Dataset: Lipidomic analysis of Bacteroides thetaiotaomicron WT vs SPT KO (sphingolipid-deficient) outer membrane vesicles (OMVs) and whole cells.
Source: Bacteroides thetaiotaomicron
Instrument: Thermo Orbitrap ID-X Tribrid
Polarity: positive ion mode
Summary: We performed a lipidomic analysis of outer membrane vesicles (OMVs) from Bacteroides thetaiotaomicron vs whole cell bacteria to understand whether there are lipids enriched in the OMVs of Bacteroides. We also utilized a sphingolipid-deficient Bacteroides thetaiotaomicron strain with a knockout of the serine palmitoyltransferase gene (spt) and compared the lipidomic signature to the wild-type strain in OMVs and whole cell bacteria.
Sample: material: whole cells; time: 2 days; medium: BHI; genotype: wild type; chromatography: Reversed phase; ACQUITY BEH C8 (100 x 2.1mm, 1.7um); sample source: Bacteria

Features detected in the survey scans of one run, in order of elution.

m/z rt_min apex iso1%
572.638 0.46 1.3e5 -
598.657 0.46 1.2e5 -
458.718 0.46 1.1e5 -
348.070 0.46 1.4e5 -
367.783 0.46 6.5e4 -
369.780 0.46 5.8e4 -
664.117 0.47 1.1e5 -
267.098 0.47 6.4e4 -
288.119 0.48 8.6e4 -
280.163 0.48 6.5e4 -
346.197 0.48 1.8e5 15
333.116 0.48 5.2e4 -
245.063 0.49 6.0e4 -
289.089 0.49 6.0e4 -
284.099 0.50 9.1e4 11
271.075 0.51 7.1e4 -
306.081 0.51 5.9e4 -
254.161 0.51 2.1e5 12
269.101 0.53 7.9e4 9
290.086 0.55 2.1e5 10
269.102 0.56 1.1e5 6
252.109 0.57 2.0e5 -
251.150 0.58 1.9e5 12
358.234 0.58 2.4e5 16
268.202 0.59 1.0e5 -
328.150 0.60 1.3e5 -
350.132 0.60 7.7e4 -
260.149 0.60 7.6e4 -
289.089 0.62 5.6e4 -
371.228 0.63 3.7e5 -
421.168 0.63 3.6e5 -
229.155 0.63 3.2e5 16
333.116 0.63 2.9e5 -
242.100 0.63 2.5e5 -
270.192 0.63 2.4e5 -
328.160 0.63 2.2e5 -
347.211 0.63 2.1e5 17
304.177 0.63 1.5e5 -
317.121 0.63 1.4e5 -
463.295 0.63 1.3e5 -
262.165 0.63 1.3e5 -
282.120 0.63 1.1e5 -
326.207 0.63 1.1e5 -
238.107 0.63 9.6e4 -
222.113 0.63 8.5e4 -
250.093 0.63 8.4e4 -
475.258 0.63 8.3e4 -
250.201 0.63 6.0e4 -
419.232 0.63 5.6e4 -
279.144 0.63 5.3e4 -
311.134 0.63 5.2e4 -
262.201 0.63 1.6e5 -
273.095 0.63 1.0e5 -
290.233 0.63 7.0e4 -
232.144 0.63 5.7e4 -
251.150 0.63 5.7e4 -
257.100 0.63 5.5e4 -
444.244 0.63 5.3e4 -
285.135 0.63 5.3e4 -
232.191 0.63 5.1e4 -
488.270 0.64 8.3e4 23
608.385 0.65 3.3e5 29
294.227 0.65 1.0e5 16
288.217 0.65 8.7e4 14
320.243 0.65 6.0e4 15
532.297 0.65 5.4e4 25
652.412 0.68 1.1e5 32
224.128 1.95 1.5e5 -
372.187 2.20 7.1e4 -
416.213 2.30 1.2e5 -
264.217 2.34 8.1e4 17
279.236 2.37 5.6e4 -
460.239 2.38 1.3e5 20
278.233 2.39 3.8e5 -
228.196 2.40 1.1e5 15
388.254 2.41 5.9e4 -
247.210 2.41 5.9e4 -
504.265 2.44 1.9e5 22
432.280 2.50 1.5e5 -
490.286 2.50 5.6e4 -
548.291 2.51 1.5e5 29
477.310 2.55 5.9e4 -
476.307 2.57 2.6e5 -
534.312 2.57 7.8e4 -
260.222 2.58 2.6e5 16
592.318 2.58 8.1e4 28
520.333 2.62 3.2e5 23
292.248 2.66 1.6e5 -
489.315 2.67 5.6e4 44
564.359 2.68 2.7e5 26
245.128 2.69 1.4e5 13
267.110 2.69 8.8e4 20
226.141 2.69 6.0e4 -
511.327 2.71 6.2e4 39
608.385 2.74 1.9e5 28
352.162 2.75 1.5e5 17
374.144 2.75 1.1e5 14
274.238 2.76 3.7e5 15
256.227 2.77 1.4e5 17
288.253 2.77 1.3e5 17
652.411 2.79 1.1e5 32
696.438 2.83 7.6e4 35
740.464 2.87 5.4e4 34
286.238 2.88 1.0e5 17
402.250 2.91 5.4e4 24
274.238 2.91 3.7e5 15
256.227 2.91 1.7e5 17
322.259 2.91 5.4e4 -
318.264 2.95 2.0e5 18
445.288 2.97 5.7e4 36
265.097 2.99 5.3e4 19
243.120 3.00 2.0e5 11
467.301 3.00 7.3e4 36
489.315 3.02 7.0e4 49
318.264 3.03 1.7e5 17
511.328 3.04 6.3e4 45
345.188 3.06 5.2e4 -
323.206 3.07 1.9e5 17
270.243 3.08 2.3e5 16
302.269 3.08 2.1e5 15
367.233 3.12 8.0e4 -
384.259 3.13 8.4e4 19
353.145 3.13 5.7e4 34
243.120 3.14 2.7e5 13
304.248 3.14 5.6e4 -
331.209 3.15 5.6e4 18
336.274 3.16 8.7e4 14
254.173 3.17 2.0e5 -
332.280 3.17 1.1e5 18
257.136 3.17 7.4e4 -
222.146 3.17 7.2e4 14
456.281 3.17 5.9e4 22
412.254 3.18 5.2e4 24
500.307 3.20 5.9e4 31
828.927 3.21 1.2e5 101
420.259 3.22 5.4e4 27
388.235 3.23 1.3e5 21
410.216 3.23 5.7e4 18
254.223 3.24 8.9e4 17
236.168 3.24 6.1e4 -
442.301 3.25 2.0e5 23
470.296 3.25 8.6e4 29
688.372 3.25 6.3e4 81
466.228 3.25 1.4e5 15
449.202 3.25 6.8e4 26
471.184 3.25 5.2e4 26
464.285 3.26 1.1e5 22
514.322 3.27 1.5e5 22
284.258 3.28 2.6e5 16
316.285 3.28 2.1e5 20
454.301 3.28 1.9e5 23
266.173 3.28 1.3e5 -
257.136 3.28 5.7e4 -
236.072 3.28 5.6e4 -
508.312 3.29 1.2e5 22
558.349 3.29 1.8e5 25
731.858 3.29 9.5e4 71
249.196 3.29 6.8e4 -
498.328 3.30 3.4e5 26
385.177 3.30 7.7e4 -
416.229 3.30 5.4e4 -
602.375 3.31 1.5e5 34
552.338 3.31 1.3e5 25
646.401 3.32 1.6e5 32
381.249 3.33 2.0e5 -
398.275 3.33 2.4e5 18
596.364 3.33 1.2e5 35
690.427 3.33 1.1e5 37
399.178 3.34 3.3e5 22
362.160 3.34 2.6e5 23
367.115 3.34 5.3e4 -
630.406 3.34 3.4e5 33
640.391 3.34 9.8e4 35
337.198 3.34 7.4e4 20
346.295 3.34 7.1e4 22
734.454 3.34 5.4e4 40
674.433 3.36 2.4e5 36
442.301 3.36 2.6e5 21
718.459 3.36 1.3e5 41
509.352 3.36 1.1e5 23
241.141 3.36 1.0e5 16
425.275 3.36 6.8e4 21
684.417 3.36 6.6e4 33
257.136 3.37 1.5e5 12
794.511 3.37 1.3e5 45
236.162 3.38 2.5e5 -
389.251 3.38 6.5e4 -
261.110 3.39 2.1e5 15
366.107 3.39 8.3e4 -
426.074 3.39 6.3e4 -
717.388 3.40 9.7e4 70
557.221 3.40 8.7e4 27
535.239 3.40 5.9e4 -
371.062 3.40 5.7e4 -
345.085 3.41 7.4e4 -
357.188 3.42 7.0e4 -
268.238 3.43 1.3e5 15
406.186 3.43 1.0e5 29
238.178 3.44 1.4e5 -
227.070 3.44 7.1e4 -
